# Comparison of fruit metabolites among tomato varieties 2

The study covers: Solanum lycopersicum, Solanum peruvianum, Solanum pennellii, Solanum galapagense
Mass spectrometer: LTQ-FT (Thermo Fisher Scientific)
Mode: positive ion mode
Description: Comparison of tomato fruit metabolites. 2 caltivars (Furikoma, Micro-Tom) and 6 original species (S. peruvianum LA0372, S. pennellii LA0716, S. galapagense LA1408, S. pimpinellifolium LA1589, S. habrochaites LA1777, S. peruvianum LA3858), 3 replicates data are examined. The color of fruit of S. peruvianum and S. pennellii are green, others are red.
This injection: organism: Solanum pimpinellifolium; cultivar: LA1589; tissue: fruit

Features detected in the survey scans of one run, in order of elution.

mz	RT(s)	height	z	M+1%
265.154	945	4.1e4	-	-
396.186	945	3.8e4	-	-
171.076	945	1.1e4	-	-
143.118	945	1.1e4	-	-
298.097	946	8.9e4	-	-
452.206	946	2.3e4	-	-
1495.784	946	1.3e4	-	-
285.097	946	1.2e4	-	-
326.123	948	2.8e4	-	-
173.128	948	8.8e3	-	-
413.141	949	7.7e4	-	-
1139.652	949	9.2e3	-	-
236.184	951	4.2e4	-	-
249.206	951	3.4e4	-	-
611.287	951	2.4e4	-	-
380.037	951	4.8e3	-	-
499.202	953	7.8e4	-	-
261.144	953	2.9e4	-	-
198.185	953	1.5e4	-	-
1101.630	953	5.5e3	-	-
379.030	953	5.0e3	-	-
847.243	955	4.2e4	-	-
193.134	956	4.6e4	-	-
373.149	956	3.0e4	-	-
325.113	958	4.0e4	-	-
292.158	958	3.3e4	-	-
378.039	958	2.1e4	-	-
475.166	960	4.4e4	-	-
457.149	960	3.2e4	-	-
598.224	960	1.9e4	-	-
609.270	962	6.3e4	-	-
235.143	962	2.0e4	-	-
1118.722	962	1.7e4	1	78
810.380	962	1.3e4	-	-
810.935	962	1.1e4	-	-
609.299	962	1.1e4	-	-
266.233	964	2.8e4	-	-
235.183	964	2.0e4	-	-
1495.788	964	1.1e4	-	-
472.145	966	4.3e4	-	-
818.913	966	1.3e4	-	-
575.245	967	4.3e4	1	22
592.281	967	4.0e4	-	-
294.264	967	2.4e4	-	-
224.186	967	1.2e4	-	-
610.211	967	1.2e4	-	-
380.036	967	8.9e3	-	-
811.437	967	5.4e3	-	-
597.181	969	2.1e4	-	-
143.118	969	9.5e3	-	-
142.098	971	4.6e4	-	-
249.206	971	3.2e4	-	-
810.397	971	3.0e4	-	-
171.076	971	1.1e4	-	-
804.202	973	4.2e4	-	-
343.102	975	3.9e4	-	-
283.092	975	1.8e4	-	-
198.185	977	1.7e4	-	-
381.036	978	1.7e4	-	-
207.159	978	1.2e4	-	-
1335.806	980	6.6e4	-	-
1335.139	980	5.1e4	-	-
721.244	981	5.3e4	-	-
142.098	981	4.5e4	-	-
261.144	981	4.2e4	-	-
453.294	981	3.8e4	-	-
205.094	983	9.2e4	-	-
607.249	983	9.1e4	-	-
653.254	983	6.7e4	-	-
639.221	985	8.2e4	-	-
246.121	985	6.4e4	1	25
188.071	985	5.8e4	-	-
711.260	985	5.4e4	-	-
246.119	985	3.3e4	-	-
485.158	985	3.2e4	-	-
206.094	985	1.9e4	-	-
769.302	986	9.3e4	-	-
649.284	986	6.2e4	-	-
236.184	986	4.2e4	-	-
739.255	988	4.4e4	-	-
325.113	988	2.9e4	-	-
327.108	990	5.0e4	-	-
265.144	990	3.8e4	-	-
306.170	990	2.9e4	-	-
173.129	992	6.6e3	-	-
341.123	993	5.2e4	-	-
627.156	997	7.9e4	-	-
207.149	997	2.9e4	-	-
433.169	997	2.5e4	-	-
266.154	997	1.3e4	-	-
345.117	998	7.3e4	-	-
532.149	998	4.3e4	-	-
224.091	998	1.4e4	-	-
207.149	1000	5.5e4	-	-
313.132	1000	5.4e4	-	-
236.184	1000	4.5e4	-	-
666.240	1000	4.4e4	1	29
549.209	1000	3.0e4	-	-
982.474	1000	1.6e4	2	125
382.029	1000	1.2e4	-	-
